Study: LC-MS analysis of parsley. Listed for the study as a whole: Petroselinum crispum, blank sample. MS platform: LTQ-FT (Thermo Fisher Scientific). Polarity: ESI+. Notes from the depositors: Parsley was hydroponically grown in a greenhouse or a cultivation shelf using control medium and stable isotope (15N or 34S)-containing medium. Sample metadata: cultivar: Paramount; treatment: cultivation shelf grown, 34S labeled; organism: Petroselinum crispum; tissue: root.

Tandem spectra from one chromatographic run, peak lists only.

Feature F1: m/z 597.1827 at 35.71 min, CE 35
435.102 | 100
417.179 | 30
273.099 | 23
579.302 | 20
421.243 | 13
525.533 | 6
587.720 | 6
481.510 | 5
515.299 | 5
507.149 | 5
516.220 | 5
381.047 | 4
168.988 | 4

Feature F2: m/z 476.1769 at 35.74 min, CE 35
279.014 | 100
165.032 | 65
309.053 | 52
146.953 | 44
326.922 | 43
189.070 | 30
326.283 | 28
207.041 | 27
458.353 | 23
312.152 | 14
344.209 | 12
150.096 | 10
297.002 | 8
261.048 | 7
295.006 | 7
346.992 | 6
171.031 | 4

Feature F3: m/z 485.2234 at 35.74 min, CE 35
468.280 | 100
339.032 | 29
450.346 | 9
322.229 | 8
356.348 | 7
467.339 | 5
305.153 | 5
323.946 | 5
476.758 | 5
393.225 | 4
170.037 | 4

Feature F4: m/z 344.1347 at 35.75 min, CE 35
164.929 | 100
146.932 | 65
308.842 | 19
179.977 | 11
181.964 | 10
326.186 | 4

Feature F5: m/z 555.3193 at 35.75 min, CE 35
305.205 | 100
537.404 | 34
234.123 | 24

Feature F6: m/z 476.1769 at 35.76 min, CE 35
279.156 | 100
280.066 | 54
164.948 | 50
326.843 | 48
147.000 | 38
309.856 | 37
262.028 | 32
459.541 | 30
312.319 | 23
189.068 | 22
395.312 | 21
458.420 | 18
468.495 | 13
171.930 | 12
431.997 | 12
415.959 | 11
423.028 | 10
360.950 | 10
297.071 | 8
232.982 | 8
268.947 | 8
325.792 | 8

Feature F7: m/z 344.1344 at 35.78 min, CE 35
164.960 | 100
146.978 | 64
309.091 | 14
179.971 | 12
181.892 | 9

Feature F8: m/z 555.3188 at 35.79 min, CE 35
305.192 | 100
537.451 | 38
234.157 | 28

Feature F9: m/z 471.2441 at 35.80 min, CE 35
414.408 | 100
454.330 | 94
455.205 | 91
292.266 | 61
428.460 | 57
462.744 | 57
463.730 | 48
397.164 | 44
400.357 | 42
437.193 | 32
273.916 | 29
426.216 | 26
369.316 | 25
182.195 | 25
177.103 | 19
325.311 | 19
354.309 | 19
445.379 | 17

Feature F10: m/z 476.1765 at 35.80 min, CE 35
279.229 | 100
459.174 | 100
165.003 | 81
312.205 | 46
207.009 | 44
147.964 | 42
147.038 | 41
280.175 | 28
310.169 | 28
313.257 | 24
345.251 | 23
315.302 | 19
327.771 | 18
465.386 | 18
412.737 | 17
151.175 | 14
189.022 | 14
212.905 | 14
150.070 | 13
335.284 | 13
165.829 | 12
269.071 | 12

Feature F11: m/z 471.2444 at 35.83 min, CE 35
427.370 | 100
453.403 | 64
397.714 | 20
135.933 | 18
303.344 | 16
354.357 | 15
395.149 | 15
358.138 | 12
435.196 | 12
380.862 | 12
223.038 | 10

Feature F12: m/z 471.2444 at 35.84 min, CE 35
325.288 | 100
462.783 | 83
307.232 | 82
454.426 | 79
464.230 | 73
414.467 | 72
310.196 | 72
303.093 | 69
455.661 | 65
407.698 | 55
397.008 | 41
398.275 | 38
426.156 | 34
411.174 | 28
255.130 | 28
227.103 | 27
450.443 | 24
372.287 | 24

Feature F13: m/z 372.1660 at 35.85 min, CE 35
327.161 | 100
354.156 | 17
363.151 | 6
353.237 | 5
307.723 | 5
133.078 | 5
177.211 | 4
146.934 | 4

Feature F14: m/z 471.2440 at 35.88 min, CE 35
452.925 | 100
397.045 | 77
427.425 | 58
435.141 | 53
384.397 | 51
247.222 | 35
367.228 | 26

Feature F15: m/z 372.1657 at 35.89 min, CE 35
327.245 | 100
353.981 | 21
300.062 | 12
336.189 | 11
328.056 | 6
326.158 | 6
282.197 | 4

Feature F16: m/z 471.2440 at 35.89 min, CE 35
463.363 | 100
310.336 | 85
400.835 | 51
454.101 | 48
196.127 | 44
428.125 | 39
436.261 | 37
243.252 | 32
181.957 | 25
418.278 | 23
298.889 | 21
166.037 | 21
399.370 | 18

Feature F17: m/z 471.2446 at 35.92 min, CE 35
453.384 | 100
247.190 | 51
369.049 | 48
388.858 | 39
307.311 | 30
456.313 | 30
426.994 | 29
447.892 | 25
291.058 | 25
337.166 | 18
308.972 | 18
340.283 | 16

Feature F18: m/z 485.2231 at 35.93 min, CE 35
469.281 | 100
325.199 | 36
468.265 | 25
411.505 | 24
322.940 | 18
451.316 | 16
217.103 | 11
450.289 | 10
381.189 | 9
301.152 | 8
306.042 | 8
226.936 | 8
413.183 | 6
472.087 | 6
153.019 | 6
305.285 | 6
355.190 | 6
342.973 | 6
147.048 | 6
347.342 | 5
329.920 | 5
356.306 | 5

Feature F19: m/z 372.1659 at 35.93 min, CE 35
327.247 | 100
354.240 | 38
363.240 | 19
352.098 | 16
341.974 | 13
282.794 | 13
353.172 | 13
314.118 | 10
248.953 | 10
305.919 | 10
133.096 | 10
326.061 | 9
200.042 | 8
259.071 | 6
298.944 | 6
256.253 | 6
343.187 | 6
363.974 | 6
345.413 | 5
277.196 | 5
355.338 | 4
344.183 | 4

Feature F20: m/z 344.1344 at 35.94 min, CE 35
164.961 | 100
146.923 | 63
166.042 | 26
148.043 | 18
308.979 | 16
180.036 | 12
182.040 | 9
310.077 | 7
183.012 | 5

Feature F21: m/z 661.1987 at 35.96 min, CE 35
237.067 | 100
642.414 | 16
643.313 | 13
322.306 | 12
514.105 | 11
467.286 | 8
543.209 | 7
612.364 | 7
363.248 | 6
419.194 | 5
457.379 | 5
528.472 | 5
529.393 | 5
449.342 | 5
309.057 | 5
485.116 | 5
495.057 | 5
507.185 | 4

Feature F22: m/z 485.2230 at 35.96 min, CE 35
469.328 | 100
468.715 | 52
325.240 | 38
357.230 | 31
425.356 | 16
356.364 | 15
340.139 | 14
459.389 | 12
475.153 | 11
358.174 | 9
158.871 | 7
380.942 | 7
423.359 | 7
344.022 | 7
396.856 | 6
257.789 | 6
221.182 | 6
451.359 | 6
196.146 | 6
259.172 | 5
443.341 | 5

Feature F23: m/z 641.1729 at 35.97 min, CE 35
479.041 | 100
317.129 | 23

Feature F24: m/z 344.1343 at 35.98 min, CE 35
164.959 | 100
146.983 | 66
166.004 | 27
147.964 | 20
308.939 | 19
180.077 | 12
182.026 | 8
310.025 | 6

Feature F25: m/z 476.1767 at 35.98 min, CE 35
280.075 | 100
279.017 | 67
327.848 | 61
165.132 | 47
189.955 | 42
396.337 | 30
166.078 | 25
459.466 | 22
339.299 | 17
298.166 | 15
189.141 | 14
402.000 | 13
267.114 | 13
448.335 | 13
457.963 | 12
310.207 | 12
345.231 | 11
243.966 | 11
422.848 | 10
446.975 | 10
297.074 | 9
318.311 | 9

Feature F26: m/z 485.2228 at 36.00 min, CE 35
320.928 | 100
339.074 | 44
308.780 | 32
147.010 | 28
467.365 | 26
466.567 | 22
305.226 | 17
425.406 | 11
237.028 | 10
145.035 | 9
355.186 | 5
323.388 | 5

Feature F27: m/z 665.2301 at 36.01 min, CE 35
647.234 | 100
503.193 | 78
599.533 | 53
502.076 | 45
535.398 | 28
533.007 | 21
577.559 | 21
582.945 | 17
528.722 | 17
621.354 | 15
471.186 | 12
420.355 | 12
619.635 | 11

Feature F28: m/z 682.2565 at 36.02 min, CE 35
340.980 | 100
664.099 | 49
502.563 | 36
663.153 | 29
340.298 | 20
664.852 | 15
518.336 | 15
200.231 | 12
325.221 | 10
323.160 | 10
579.539 | 10
356.210 | 9
513.281 | 7
550.057 | 7
655.502 | 7
338.083 | 6
519.760 | 6
494.332 | 5

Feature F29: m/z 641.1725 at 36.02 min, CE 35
479.139 | 100
317.179 | 28

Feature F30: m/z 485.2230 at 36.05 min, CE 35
320.827 | 100
338.886 | 80
308.783 | 38
467.247 | 37
473.779 | 29
146.835 | 24
163.083 | 15
354.250 | 14
323.294 | 13
303.047 | 11
355.291 | 7
256.174 | 6
448.854 | 6
194.121 | 6
144.911 | 5
239.217 | 5
164.154 | 5
288.220 | 5
425.428 | 4
341.232 | 4

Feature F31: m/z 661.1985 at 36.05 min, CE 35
237.055 | 100
643.408 | 15
642.345 | 13
484.962 | 12
449.094 | 11
327.114 | 11
584.758 | 8
623.984 | 8
637.579 | 8
455.013 | 7
601.851 | 7
431.115 | 6
614.915 | 6
279.012 | 6
413.242 | 5
419.294 | 5
205.109 | 4
411.956 | 4
467.135 | 4

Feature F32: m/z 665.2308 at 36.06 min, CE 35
502.176 | 100
503.268 | 70
489.197 | 67
501.510 | 59
226.226 | 45
370.951 | 45
536.246 | 42
647.485 | 40
599.364 | 39
602.558 | 39
362.252 | 33
560.042 | 33
348.965 | 33
596.060 | 31
405.420 | 28
298.255 | 28
621.227 | 28
633.074 | 28
325.307 | 28
533.253 | 28
256.995 | 26
419.141 | 24

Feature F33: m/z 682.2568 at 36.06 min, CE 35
340.859 | 100
664.297 | 57
502.482 | 31
325.162 | 29
503.153 | 21
652.318 | 20
663.397 | 19
589.741 | 15
205.153 | 12
486.676 | 12
533.641 | 11
665.129 | 11
476.089 | 11
505.336 | 9
522.339 | 7
637.426 | 7
469.482 | 7
510.465 | 7
550.383 | 6
653.273 | 6
528.412 | 6
646.719 | 5

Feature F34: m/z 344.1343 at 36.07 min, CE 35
164.998 | 100
146.943 | 62
165.962 | 29
308.973 | 18
147.970 | 18
180.085 | 12
310.036 | 9
181.943 | 8
182.969 | 4
181.044 | 4

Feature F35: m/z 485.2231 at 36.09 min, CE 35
338.920 | 100
320.901 | 85
467.296 | 69
308.909 | 47
305.159 | 42
147.078 | 38
440.078 | 31
267.158 | 12
468.495 | 11
163.031 | 10
303.234 | 10
241.122 | 7
476.310 | 7
378.218 | 7
409.154 | 6
317.207 | 6
203.096 | 5
431.228 | 5
437.401 | 5
453.534 | 5
406.030 | 5
338.051 | 4

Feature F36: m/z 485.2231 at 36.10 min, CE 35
356.240 | 100
468.218 | 81
324.174 | 40
340.035 | 36
321.131 | 24
309.960 | 19
321.830 | 19
449.965 | 13
306.367 | 12
405.213 | 11
338.970 | 9
450.921 | 9
146.958 | 8
162.973 | 8
476.986 | 7
305.710 | 7
442.406 | 6
357.150 | 6
308.994 | 6
438.292 | 6
338.117 | 5
231.042 | 5

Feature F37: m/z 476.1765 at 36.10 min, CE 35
347.233 | 100
458.242 | 88
165.058 | 62
279.139 | 48
326.878 | 48
146.976 | 37
329.377 | 26
207.034 | 25
400.805 | 21
312.244 | 19
243.123 | 17
309.348 | 13
189.122 | 13
299.094 | 12
274.042 | 9
187.058 | 9
432.202 | 8
330.078 | 7
430.218 | 7
413.010 | 6
175.076 | 6
343.834 | 6

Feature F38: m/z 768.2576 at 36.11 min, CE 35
410.826 | 100
392.930 | 66
230.960 | 24
374.961 | 21
390.985 | 15
356.991 | 15
408.937 | 9
553.152 | 9
249.092 | 7
373.110 | 6
570.928 | 5
323.206 | 5
287.175 | 5
535.083 | 5
236.963 | 5
253.202 | 4

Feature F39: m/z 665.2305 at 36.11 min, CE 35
518.297 | 100
484.183 | 90
647.308 | 86
621.268 | 79
646.651 | 77
503.158 | 62
417.254 | 59
502.175 | 52
444.296 | 52
532.540 | 48
547.549 | 48
483.539 | 42
349.255 | 39
516.111 | 38
606.865 | 38
515.228 | 38
634.207 | 38
535.329 | 38
536.559 | 38
339.249 | 35
574.964 | 35
285.307 | 31

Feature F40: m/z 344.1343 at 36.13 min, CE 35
164.981 | 100
146.964 | 68
308.942 | 17
180.050 | 11
181.981 | 9

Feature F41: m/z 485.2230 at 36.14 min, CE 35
356.213 | 100
468.253 | 40
324.257 | 25
320.844 | 15
339.109 | 12
467.510 | 11
321.838 | 10
451.028 | 10
306.119 | 8
147.988 | 5
340.068 | 5
412.905 | 5

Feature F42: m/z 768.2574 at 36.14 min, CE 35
410.921 | 100
392.847 | 77
374.974 | 31
231.047 | 19
570.554 | 12
357.001 | 11
390.864 | 10
408.951 | 10
571.261 | 8
249.041 | 7
517.040 | 6
732.656 | 5
253.019 | 5
553.125 | 5
270.896 | 4
531.113 | 4
269.157 | 4

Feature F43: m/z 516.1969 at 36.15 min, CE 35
472.296 | 100
443.297 | 45
292.192 | 18
310.227 | 18
455.208 | 12
387.301 | 10
425.025 | 9
407.011 | 7
354.256 | 7
275.210 | 5
304.973 | 4
230.895 | 4

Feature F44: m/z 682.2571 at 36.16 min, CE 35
340.798 | 100
664.361 | 43
325.064 | 14
486.850 | 11
502.414 | 11
323.121 | 10
240.052 | 9
469.142 | 8
552.143 | 7
358.272 | 7
289.008 | 6
575.232 | 6
382.003 | 5
519.201 | 5
623.134 | 4

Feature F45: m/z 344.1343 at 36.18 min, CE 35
165.030 | 100
146.907 | 65
309.085 | 14
180.053 | 11
181.977 | 9

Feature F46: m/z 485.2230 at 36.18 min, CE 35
356.278 | 100
468.307 | 70
450.394 | 13
340.123 | 13
339.101 | 8
320.951 | 6
378.096 | 5
146.996 | 5
405.399 | 5
425.036 | 4
477.075 | 4
285.290 | 4

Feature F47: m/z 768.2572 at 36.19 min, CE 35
410.893 | 100
392.947 | 64
374.813 | 25
230.987 | 23
571.096 | 10
248.952 | 9
356.998 | 7
391.152 | 6
304.902 | 6
269.223 | 5
408.836 | 5
270.725 | 4

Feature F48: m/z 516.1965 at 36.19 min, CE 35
472.355 | 100
443.257 | 43
310.259 | 18
455.317 | 16
292.227 | 16
425.012 | 13
406.813 | 10
354.259 | 9
387.257 | 9
275.195 | 6
231.004 | 6
389.050 | 4

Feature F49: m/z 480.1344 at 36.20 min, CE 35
213.985 | 100
318.164 | 36
232.011 | 24
462.319 | 23
317.133 | 22
436.237 | 22
394.268 | 16
168.004 | 9
444.146 | 8
400.166 | 5
256.070 | 4

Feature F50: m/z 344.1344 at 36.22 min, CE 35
165.044 | 100
146.921 | 67
308.850 | 19
179.988 | 13
181.915 | 10

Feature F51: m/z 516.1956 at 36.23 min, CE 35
472.387 | 100
443.283 | 51
310.225 | 22
406.979 | 18
425.047 | 17
292.274 | 17
455.246 | 12
389.092 | 8
354.318 | 8
231.002 | 7
304.895 | 7
387.198 | 7
248.949 | 5
275.081 | 5

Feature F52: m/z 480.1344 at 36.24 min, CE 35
214.100 | 100
317.150 | 83
318.152 | 81
232.011 | 33
394.214 | 28
462.376 | 27
436.301 | 22
168.052 | 12
444.251 | 8
418.301 | 8
461.467 | 7
400.273 | 6
150.982 | 4
391.179 | 4
185.988 | 4

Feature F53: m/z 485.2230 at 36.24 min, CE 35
469.011 | 100
325.227 | 98
356.139 | 86
451.324 | 67
335.142 | 57
357.089 | 56
324.107 | 26
406.086 | 24
441.220 | 19
352.411 | 18
382.316 | 18
287.197 | 18
307.160 | 17
422.664 | 16
424.917 | 16
301.285 | 15
443.052 | 15
305.198 | 14
340.136 | 14
403.298 | 12
236.990 | 11
320.981 | 11

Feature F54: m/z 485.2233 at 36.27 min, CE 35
469.242 | 100
477.981 | 49
356.272 | 30
325.210 | 30
357.303 | 28
323.404 | 15
449.845 | 14
427.073 | 13
364.844 | 13
468.419 | 13
246.167 | 11
441.175 | 11
306.858 | 10
247.131 | 10
317.195 | 9
335.266 | 9
423.316 | 8
321.283 | 7
459.405 | 7
397.402 | 7
217.266 | 6
382.166 | 6

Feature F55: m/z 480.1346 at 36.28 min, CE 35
318.183 | 100
317.140 | 99
214.103 | 86
232.013 | 29
394.251 | 24
436.207 | 23
462.321 | 15
167.936 | 12
418.298 | 6
444.307 | 5
186.043 | 4
238.207 | 4
461.499 | 4

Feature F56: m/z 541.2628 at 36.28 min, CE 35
456.217 | 100
438.298 | 40

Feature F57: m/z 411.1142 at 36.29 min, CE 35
393.334 | 100
365.183 | 97
392.668 | 72
249.105 | 40
337.119 | 17
311.113 | 13
370.042 | 13
329.306 | 12
231.027 | 12
351.349 | 10
330.260 | 9
202.223 | 8
369.127 | 8
201.011 | 8
367.902 | 8
374.905 | 7
279.323 | 7
402.134 | 6
262.931 | 6
287.327 | 6
376.045 | 6
366.414 | 6

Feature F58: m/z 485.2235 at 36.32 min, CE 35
469.065 | 100
325.319 | 66
340.200 | 64
469.973 | 57
441.413 | 43
357.243 | 43
406.106 | 35
478.003 | 34
451.443 | 33
250.878 | 33
434.687 | 21
330.310 | 20
381.467 | 19
268.183 | 18
282.259 | 14
310.337 | 13
317.183 | 13
184.020 | 13
202.010 | 11
323.689 | 11
291.289 | 11
348.872 | 10

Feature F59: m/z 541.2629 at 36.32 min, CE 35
456.240 | 100
438.333 | 39

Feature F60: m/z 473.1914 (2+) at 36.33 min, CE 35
464.502 | 100
456.047 | 30
450.327 | 25
416.283 | 11
465.304 | 8
441.575 | 7
456.820 | 4

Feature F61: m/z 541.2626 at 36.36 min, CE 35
456.189 | 100
438.313 | 39

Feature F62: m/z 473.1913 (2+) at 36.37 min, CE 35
464.875 | 100
456.057 | 52
464.231 | 50
450.315 | 30
416.301 | 24
441.399 | 10
182.060 | 8
382.812 | 8
456.904 | 8
367.708 | 7
194.997 | 6
212.042 | 6
408.179 | 5
734.133 | 4

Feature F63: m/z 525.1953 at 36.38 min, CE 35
393.254 | 100
506.992 | 9
447.245 | 5
